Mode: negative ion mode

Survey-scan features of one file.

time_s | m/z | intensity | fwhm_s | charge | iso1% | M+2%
643 | 114.932 | 1.8e1 | 5 | - | - | -
643 | 103.921 | 1.5e1 | 11 | - | - | -
643 | 157.857 | 7.1e0 | 5 | - | - | -
644 | 136.891 | 9.8e0 | 4 | - | - | -
644 | 162.989 | 9.6e0 | 6 | - | - | -
644 | 161.855 | 9.0e0 | 3 | - | - | -
644 | 249.154 | 8.1e0 | 4 | - | - | -
644 | 179.846 | 7.8e0 | 2 | - | - | -
644 | 159.877 | 5.7e0 | 4 | - | - | -
644 | 143.996 | 3.0e0 | 5 | - | - | -
644 | 262.840 | 7.1e0 | 4 | - | - | -
644 | 265.816 | 6.1e0 | 4 | - | - | -
645 | 174.873 | 1.3e1 | 9 | - | - | -
645 | 162.980 | 1.2e1 | 5 | - | - | -
645 | 217.859 | 9.1e0 | 4 | - | - | -
646 | 126.930 | 5.1e0 | 6 | - | - | -
646 | 122.894 | 8.0e0 | 4 | - | - | -
647 | 118.923 | 1.2e1 | 6 | - | - | -
647 | 155.859 | 6.1e0 | 5 | - | - | -
647 | 172.866 | 1.2e1 | 8 | - | - | -
647 | 157.866 | 6.1e0 | 6 | - | - | -
648 | 207.841 | 9.1e0 | 6 | - | - | -
648 | 101.940 | 5.1e0 | 5 | - | - | -
648 | 125.872 | 3.2e1 | 3 | - | - | -
648 | 141.869 | 1.1e1 | 5 | - | - | -
649 | 134.892 | 2.9e1 | 4 | - | - | -
649 | 172.831 | 1.2e1 | 5 | - | - | -
649 | 123.902 | 8.1e0 | 2 | - | - | -
649 | 199.853 | 1.2e1 | 8 | - | - | -
649 | 218.855 | 8.1e0 | 5 | - | - | -
650 | 206.976 | 1.5e1 | 8 | - | - | -
650 | 162.840 | 2.4e1 | 11 | - | - | -
650 | 161.865 | 1.8e1 | 3 | - | - | -
651 | 155.869 | 4.1e0 | 9 | - | - | -
651 | 100.934 | 3.3e1 | 9 | - | - | -
652 | 160.845 | 2.2e1 | 7 | - | - | -
652 | 143.986 | 4.1e0 | 4 | - | - | -
652 | 125.875 | 3.4e1 | 3 | - | - | -
653 | 337.212 | 8.1e0 | 4 | - | - | -
654 | 197.811 | 1.8e1 | 6 | - | - | -
654 | 135.895 | 8.1e0 | 4 | - | - | -
654 | 134.897 | 3.1e1 | 16 | - | - | -
654 | 145.929 | 1.3e1 | 4 | - | - | -
654 | 297.153 | 1.0e1 | 3 | - | - | -
654 | 143.861 | 6.1e0 | 10 | - | - | -
655 | 137.010 | 3.4e1 | 16 | - | - | -
655 | 117.927 | 3.1e1 | 14 | - | - | -
655 | 160.840 | 1.7e1 | 3 | - | - | -
655 | 134.987 | 1.1e1 | 4 | - | - | -
655 | 112.986 | 1.1e1 | 12 | - | - | -
655 | 144.925 | 1.2e1 | 8 | - | - | -
655 | 205.842 | 9.1e0 | 6 | - | - | -
655 | 126.936 | 6.1e0 | 5 | - | - | -
655 | 178.980 | 5.1e0 | 5 | - | - | -
656 | 114.941 | 1.1e1 | 4 | - | - | -
656 | 198.866 | 8.1e0 | 3 | - | - | -
656 | 173.873 | 1.5e1 | 4 | - | - | -
656 | 113.926 | 6.1e0 | 10 | - | - | -
657 | 187.849 | 9.1e0 | 2 | - | - | -
658 | 114.934 | 1.5e1 | 7 | - | - | -
658 | 163.861 | 8.1e0 | 6 | - | - | -
658 | 102.950 | 2.5e1 | 18 | - | - | -
658 | 265.148 | 1.9e1 | 10 | - | - | -
658 | 216.853 | 9.1e0 | 6 | - | - | -
659 | 159.870 | 1.2e1 | 9 | - | - | -
659 | 103.920 | 1.1e1 | 5 | - | - | -
659 | 134.988 | 9.4e0 | 4 | - | - | -
659 | 195.815 | 1.7e1 | 4 | - | - | -
659 | 206.974 | 1.5e1 | 4 | - | - | -
660 | 145.931 | 1.5e1 | 7 | - | - | -
660 | 164.838 | 9.1e0 | 3 | - | - | -
661 | 141.869 | 1.0e1 | 5 | - | - | -
661 | 101.936 | 1.6e1 | 5 | - | - | -
661 | 183.011 | 1.0e1 | 3 | - | - | -
661 | 379.215 | 8.6e0 | 4 | - | - | -
661 | 124.891 | 4.1e0 | 7 | - | - | -
662 | 135.900 | 1.4e1 | 6 | - | - | -
662 | 137.899 | 5.1e0 | 4 | - | - | -
663 | 125.927 | 2.8e1 | 4 | - | - | -
663 | 146.935 | 1.9e1 | 10 | - | - | -
663 | 123.903 | 7.1e0 | 11 | - | - | -
663 | 485.271 | 1.1e1 | 5 | - | - | -
663 | 262.857 | 7.1e0 | 2 | - | - | -
664 | 102.947 | 2.8e1 | 28 | - | - | -
664 | 265.153 | 2.1e1 | 4 | - | - | -
664 | 199.807 | 1.9e1 | 3 | - | - | -
664 | 201.853 | 5.1e0 | 11 | - | - | -
664 | 144.924 | 1.7e1 | 3 | - | - | -
664 | 190.834 | 8.1e0 | 3 | - | - | -
665 | 197.811 | 2.2e1 | 6 | - | - | -
665 | 125.874 | 3.7e1 | 13 | - | - | -
665 | 227.804 | 6.1e0 | 4 | - | - | -
666 | 513.311 | 1.3e1 | 4 | - | - | -
666 | 205.843 | 1.1e1 | 5 | - | - | -
666 | 174.826 | 1.0e1 | 6 | - | - | -
666 | 118.928 | 9.1e0 | 5 | - | - | -
667 | 141.873 | 1.4e1 | 5 | - | - | -
667 | 206.837 | 6.1e0 | 4 | - | - | -
667 | 195.813 | 1.7e1 | 4 | - | - | -
668 | 134.896 | 2.8e1 | 13 | - | - | -
